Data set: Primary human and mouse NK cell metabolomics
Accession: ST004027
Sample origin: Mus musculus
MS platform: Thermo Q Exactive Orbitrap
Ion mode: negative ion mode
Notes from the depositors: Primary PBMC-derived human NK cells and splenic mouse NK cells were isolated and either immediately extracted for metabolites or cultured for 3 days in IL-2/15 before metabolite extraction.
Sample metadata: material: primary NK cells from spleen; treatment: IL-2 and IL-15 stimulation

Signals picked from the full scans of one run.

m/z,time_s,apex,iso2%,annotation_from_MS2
325.184,108,7.2e6,4,
339.200,108,2.1e6,4,
945.353,108,1.6e6,17,
834.529,108,1.2e6,-,C46H78NO10P [M-H]-
836.543,108,6.3e5,-,
697.291,108,4.3e5,-,
788.546,108,4.0e5,40,
883.534,108,2.9e5,-,
387.185,108,2.5e5,-,
359.144,108,2.3e5,48,
786.529,108,2.3e5,-,
929.358,108,2.3e5,31,
857.518,108,2.1e5,-,
812.543,108,1.9e5,24,
473.282,108,1.7e5,-,
309.174,108,1.6e5,-,
535.282,108,9.5e4,-,
353.200,108,7.7e4,-,
321.210,108,7.5e4,-,
337.205,108,7.4e4,-,
401.200,108,6.9e4,-,
760.512,108,6.8e4,-,
772.527,108,5.7e4,-,
417.210,108,5.3e4,-,
882.514,108,5.0e4,-,
283.264,110,1.0e7,2,
311.169,110,8.7e6,4,C17H27O3S-
297.153,110,2.4e6,6,
265.148,110,1.7e6,-,
281.249,110,5.6e5,-,
373.169,110,2.8e5,-,
746.512,110,2.4e5,-,
345.129,110,2.1e5,-,
239.059,110,1.5e5,-,
339.326,110,1.5e5,-,
764.522,110,1.3e5,-,
313.079,110,1.2e5,-,
255.246,110,9.4e4,-,
762.508,110,9.1e4,-,
339.163,110,9.0e4,-,
367.358,110,9.0e4,-,
325.311,110,8.3e4,-,
738.509,110,8.1e4,-,
323.168,110,6.6e4,-,
279.164,110,6.3e4,-,
317.140,110,5.2e4,-,
325.165,110,5.1e4,-,
255.233,112,2.0e7,1,
241.217,112,1.3e6,-,
447.134,112,8.6e5,-,
269.249,112,7.4e5,-,
766.538,112,3.0e5,15,
722.513,112,2.6e5,24,
446.312,112,2.0e5,-,
267.233,112,1.8e5,-,
297.243,112,1.6e5,-,
774.543,112,1.5e5,-,
253.217,112,1.4e5,-,
341.179,112,1.2e5,-,
283.111,112,1.0e5,-,
776.558,112,9.8e4,37,
299.259,112,9.2e4,-,
250.145,112,9.0e4,-,
279.233,112,8.5e4,-,
315.254,112,8.4e4,-,
892.570,112,8.3e4,-,
327.164,112,6.5e4,-,
374.245,114,1.8e6,3,
336.327,114,1.6e6,2,
227.201,114,1.6e6,-,
436.245,114,9.4e5,-,
398.327,114,8.0e5,-,
368.317,114,5.7e5,-,
213.185,114,3.7e5,-,
792.538,114,3.5e5,-,
352.322,114,3.2e5,-,
842.555,114,3.1e5,-,
350.306,114,2.8e5,-,
844.570,114,2.8e5,-,
870.586,114,2.7e5,-,
556.304,114,2.6e5,-,
141.923,114,2.5e5,-,
362.172,114,2.2e5,-,
750.544,114,1.7e5,25,
698.557,114,1.7e5,-,
866.555,114,1.2e5,-,
894.585,114,1.2e5,-,
412.306,114,1.1e5,-,
271.228,114,1.1e5,-,
397.343,114,1.1e5,-,
269.212,114,1.0e5,-,
742.538,114,9.9e4,-,
346.177,114,8.4e4,-,
277.144,114,7.8e4,-,
435.359,114,7.7e4,-,
239.128,114,7.2e4,-,
255.088,114,6.9e4,-,
380.317,114,6.6e4,-,
390.240,114,6.1e4,-,
528.273,116,2.4e6,-,
